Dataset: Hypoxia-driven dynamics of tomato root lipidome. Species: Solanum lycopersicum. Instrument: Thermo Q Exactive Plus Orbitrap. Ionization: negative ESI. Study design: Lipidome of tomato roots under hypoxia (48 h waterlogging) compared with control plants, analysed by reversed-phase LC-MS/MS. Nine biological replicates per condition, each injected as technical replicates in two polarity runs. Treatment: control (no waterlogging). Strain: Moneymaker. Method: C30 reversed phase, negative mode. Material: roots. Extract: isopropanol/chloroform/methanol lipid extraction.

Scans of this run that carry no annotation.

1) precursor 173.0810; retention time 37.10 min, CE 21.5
Mass,RA
76.9576,0.10
78.9530,0.10
111.0800,0.68
112.9843,0.28
125.9805,0.07
129.8776,0.13
144.1218,0.08
155.0708,0.09
156.8937,0.12
173.0810,1.00

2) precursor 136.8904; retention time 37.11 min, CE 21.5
Mass,RA
93.0330,0.15
93.0442,0.13
121.1087,0.03
136.8903,1.00

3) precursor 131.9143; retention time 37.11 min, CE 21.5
Mass,RA
70.9424,0.26
85.0641,0.04
99.9242,0.17
100.9322,0.06
104.1139,0.05
115.9193,1.00

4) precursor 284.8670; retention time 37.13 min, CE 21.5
Mass,RA
64.2112,0.03
70.2561,0.07
70.2604,0.13
71.4481,0.02
74.6179,0.02
101.3743,0.02
111.7415,0.02
112.9842,0.18
158.8889,0.07
226.6066,0.03
252.8768,1.00

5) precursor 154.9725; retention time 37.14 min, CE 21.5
Mass,RA
58.9899,0.10
60.9856,0.27
68.9943,0.20
111.0436,0.02
111.0802,0.02
112.9842,1.00
132.9098,0.02
154.9727,0.02

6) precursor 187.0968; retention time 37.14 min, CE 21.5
Mass,RA
70.9283,0.28
99.9241,0.08
115.9191,0.05
123.8779,0.05
125.0957,0.49
126.0981,0.05
142.8967,0.21
143.8976,0.33
158.8918,0.35
159.8926,0.44
168.2148,0.05
169.0836,0.04
187.0969,1.00

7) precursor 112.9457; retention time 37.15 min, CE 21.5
Mass,RA
59.0487,0.02
68.9942,1.00

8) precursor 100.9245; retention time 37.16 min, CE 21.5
Mass,RA
70.9915,0.12
70.9958,0.06
80.8962,0.03
96.9908,0.03
100.9245,1.00

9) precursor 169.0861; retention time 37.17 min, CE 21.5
Mass,RA
61.9184,0.05
64.8909,0.05
71.0487,0.14
109.9731,0.06
115.9521,0.05
125.0959,1.00
169.0862,0.26

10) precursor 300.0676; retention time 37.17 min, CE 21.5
Mass,RA
58.0215,0.04
68.9942,0.06
107.8937,0.04
112.9842,1.00
187.9411,0.13
211.9384,0.09
219.7651,0.05
231.9310,0.17
243.1519,0.05
243.9288,0.11
254.9242,0.07
255.9291,0.23
270.2078,0.05

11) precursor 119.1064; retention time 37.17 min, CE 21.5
Mass,RA
57.0331,0.22
61.9866,0.35
64.9368,0.23
73.0495,0.25
100.9244,1.00
101.9222,0.37

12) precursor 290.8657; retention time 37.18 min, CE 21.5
Mass,RA
112.9837,0.03
141.8817,0.01
147.9899,0.01
164.8879,0.12
216.0769,0.01
258.8475,0.03
258.8756,1.00
290.8643,0.03

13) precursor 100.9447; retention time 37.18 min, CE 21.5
Mass,RA
99.9243,0.30
100.9244,0.54
100.9320,1.00
100.9446,0.87

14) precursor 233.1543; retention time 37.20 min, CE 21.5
Mass,RA
83.0487,0.02
112.9841,0.06
138.9987,0.21
157.8840,0.07
158.8921,0.08
159.8931,0.09
176.9400,0.02
188.9421,0.05
200.9392,0.29
201.9400,0.28
233.1543,1.00

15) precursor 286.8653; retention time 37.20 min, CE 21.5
Mass,RA
108.9075,0.03
112.9839,0.04
160.8874,0.05
254.8752,1.00

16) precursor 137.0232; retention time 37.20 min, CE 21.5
Mass,RA
93.0331,1.00
93.0442,0.61
103.9835,0.14
108.0201,0.26
137.0233,0.67

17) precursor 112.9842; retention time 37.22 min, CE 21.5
Mass,RA
59.0487,0.02
68.9942,1.00
70.0206,0.03
112.9842,0.11

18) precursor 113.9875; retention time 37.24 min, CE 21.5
Mass,RA
51.9291,0.01
57.0330,0.03
59.0486,0.04
68.9942,1.00
69.9976,0.87
88.0646,0.01
97.9297,0.04
113.9876,0.16

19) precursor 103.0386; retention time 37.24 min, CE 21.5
Mass,RA
57.0330,1.00
59.0487,0.33
103.0386,0.16

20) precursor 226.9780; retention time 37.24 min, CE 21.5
Mass,RA
68.9942,0.07
112.9842,1.00

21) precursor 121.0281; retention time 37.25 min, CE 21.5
Mass,RA
58.5903,0.03
70.1166,0.31
90.3854,0.03
121.0281,1.00

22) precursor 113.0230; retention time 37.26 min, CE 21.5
Mass,RA
59.0487,0.02
68.9942,1.00

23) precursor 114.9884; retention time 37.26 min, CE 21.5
Mass,RA
63.9095,0.04
68.9943,1.00
97.9298,0.12
99.9243,0.52
106.8546,0.05
112.0154,0.05
114.9884,0.17

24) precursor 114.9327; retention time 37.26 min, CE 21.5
Mass,RA
68.9942,0.74
71.0124,0.05
71.0487,0.04
97.9299,0.08
99.9245,0.37
114.9327,1.00

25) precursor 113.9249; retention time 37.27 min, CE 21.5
Mass,RA
57.0330,0.04
59.0486,0.06
68.9942,1.00
69.9976,0.90
97.9300,0.03
113.9249,0.25

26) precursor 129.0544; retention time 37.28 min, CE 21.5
Mass,RA
61.9866,0.40
69.4788,0.23
71.1389,1.00
71.1426,0.55
85.0280,0.27

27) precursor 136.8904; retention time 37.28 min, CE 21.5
Mass,RA
70.0123,0.22
70.0167,0.10
93.0331,0.18
93.0444,0.13
136.8905,1.00

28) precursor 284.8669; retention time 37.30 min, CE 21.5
Mass,RA
94.8848,0.03
112.9842,0.19
158.8894,0.07
252.8769,1.00
277.0571,0.02
284.8686,0.05

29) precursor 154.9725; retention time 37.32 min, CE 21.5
Mass,RA
58.9900,0.10
60.9856,0.22
68.9942,0.18
70.9271,0.05
70.9314,0.03
83.0486,0.01
88.9816,0.01
93.9529,0.01
101.0369,0.02
111.0433,0.02
111.0800,0.03
112.9842,1.00
129.9097,0.01

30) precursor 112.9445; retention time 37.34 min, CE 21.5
Mass,RA
59.0487,0.02
68.9942,1.00

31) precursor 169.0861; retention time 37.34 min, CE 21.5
Mass,RA
52.9566,0.06
55.0174,0.06
59.0731,0.06
68.9418,0.06
71.0486,0.13
97.0645,0.07
125.0957,1.00
156.1524,0.06
169.0865,0.33

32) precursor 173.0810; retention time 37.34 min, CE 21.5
Mass,RA
70.9950,0.28
78.9531,0.15
111.0803,0.54
112.9840,0.21
156.8931,0.11
173.0811,1.00

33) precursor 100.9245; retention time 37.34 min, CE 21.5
Mass,RA
99.9243,0.35
100.9244,0.58
100.9321,1.00
100.9446,1.00

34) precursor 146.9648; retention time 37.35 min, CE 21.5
Mass,RA
58.3960,0.15
61.9868,0.53
70.5976,1.00
78.2494,0.16
117.9177,0.40
127.1897,0.15

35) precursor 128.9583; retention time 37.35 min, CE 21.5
Mass,RA
61.9901,0.70
85.0281,1.00
96.1242,0.59
103.0397,0.65
120.8335,0.72

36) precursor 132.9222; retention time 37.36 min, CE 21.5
Mass,RA
100.9321,0.07
115.9193,1.00
116.9195,0.05
132.9220,0.21

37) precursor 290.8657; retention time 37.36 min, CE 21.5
Mass,RA
112.9841,0.02
129.0236,0.01
164.8880,0.11
183.9592,0.01
253.9565,0.01
258.8756,1.00
258.9041,0.01
290.8656,0.04

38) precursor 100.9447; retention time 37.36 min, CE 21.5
Mass,RA
99.9243,0.37
100.9245,0.60
100.9321,1.00
100.9446,0.89

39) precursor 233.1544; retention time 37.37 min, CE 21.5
Mass,RA
70.0926,0.15
83.0483,0.02
112.9842,0.06
138.9989,0.22
142.9353,0.02
157.8843,0.06
158.8830,0.04
158.8929,0.06
159.8927,0.07
188.9411,0.09
200.9395,0.29
201.9403,0.27
230.7991,0.02
233.1544,1.00

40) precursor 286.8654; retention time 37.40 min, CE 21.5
Mass,RA
52.2848,0.05
54.1382,0.04
70.5167,0.06
70.5208,0.21
112.9841,0.09
160.8878,0.09
254.8752,1.00

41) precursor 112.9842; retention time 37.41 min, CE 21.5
Mass,RA
59.0487,0.02
68.9942,1.00
70.0222,0.02
112.9842,0.09

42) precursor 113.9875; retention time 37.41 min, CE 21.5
Mass,RA
57.0330,0.04
59.0486,0.06
68.9942,1.00
69.9976,0.87
97.9300,0.02
113.9875,0.20

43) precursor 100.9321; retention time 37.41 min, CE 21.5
Mass,RA
71.0276,0.08
100.9321,1.00

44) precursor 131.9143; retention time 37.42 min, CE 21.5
Mass,RA
71.0281,0.09
71.0323,0.15
99.9243,0.16
100.9324,0.06
105.9283,0.04
115.9193,1.00

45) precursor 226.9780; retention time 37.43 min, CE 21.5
Mass,RA
68.9942,0.08
112.9842,1.00

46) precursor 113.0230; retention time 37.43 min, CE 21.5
Mass,RA
59.0487,0.02
68.9942,1.00

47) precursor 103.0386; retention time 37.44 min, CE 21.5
Mass,RA
57.0331,1.00
59.0486,0.27
103.0386,0.17

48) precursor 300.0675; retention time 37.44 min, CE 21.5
Mass,RA
68.9942,0.05
106.8578,0.05
112.9841,1.00
187.9411,0.19
210.2374,0.06
211.9384,0.15
221.8301,0.05
231.9314,0.21
243.9285,0.05
255.9289,0.29
260.7326,0.05

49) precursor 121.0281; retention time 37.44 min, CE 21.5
Mass,RA
59.0831,0.03
94.0282,0.05
118.9039,0.04
121.0281,1.00

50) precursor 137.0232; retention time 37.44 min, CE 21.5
Mass,RA
52.9951,0.13
93.0331,0.76
93.0444,0.51
108.0202,0.22
137.0232,1.00

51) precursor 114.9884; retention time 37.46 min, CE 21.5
Mass,RA
68.9942,1.00
84.9074,0.05
97.9299,0.12
99.9244,0.51
114.9884,0.08

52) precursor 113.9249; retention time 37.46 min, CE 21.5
Mass,RA
57.0331,0.03
59.0487,0.05
68.9942,1.00
69.9976,0.80
97.9299,0.03
113.9248,0.22

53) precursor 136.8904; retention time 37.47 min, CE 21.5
Mass,RA
93.0330,0.17
93.0444,0.10
118.8410,0.03
136.8905,1.00

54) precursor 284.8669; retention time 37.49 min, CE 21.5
Mass,RA
51.9191,0.02
101.9385,0.02
112.9842,0.18
158.8902,0.09
169.0392,0.02
252.8770,1.00
252.9032,0.05

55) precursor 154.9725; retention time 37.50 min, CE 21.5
Mass,RA
58.9900,0.12
60.9856,0.27
68.9942,0.19
101.0369,0.02
105.9879,0.01
111.0441,0.01
111.0799,0.03
112.9842,1.00
124.1238,0.01
154.9725,0.04

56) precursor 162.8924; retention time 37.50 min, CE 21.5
Mass,RA
69.9065,0.02
101.0904,0.03
101.9223,0.04
118.9912,0.09
119.0489,0.05
162.8924,1.00

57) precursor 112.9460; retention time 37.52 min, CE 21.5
Mass,RA
59.0487,0.02
68.9942,1.00

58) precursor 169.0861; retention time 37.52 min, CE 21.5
Mass,RA
71.0487,0.09
78.0470,0.05
125.0958,1.00
154.1552,0.07
169.0855,0.28

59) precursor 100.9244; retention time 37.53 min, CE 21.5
Mass,RA
70.0118,0.11
70.0160,0.17
100.9245,1.00

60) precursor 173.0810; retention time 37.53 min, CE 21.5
Mass,RA
59.0121,0.08
71.0903,0.07
78.9531,0.11
84.9668,0.07
111.0802,0.51
112.9842,0.23
127.1115,0.08
148.8697,0.07
173.0808,1.00
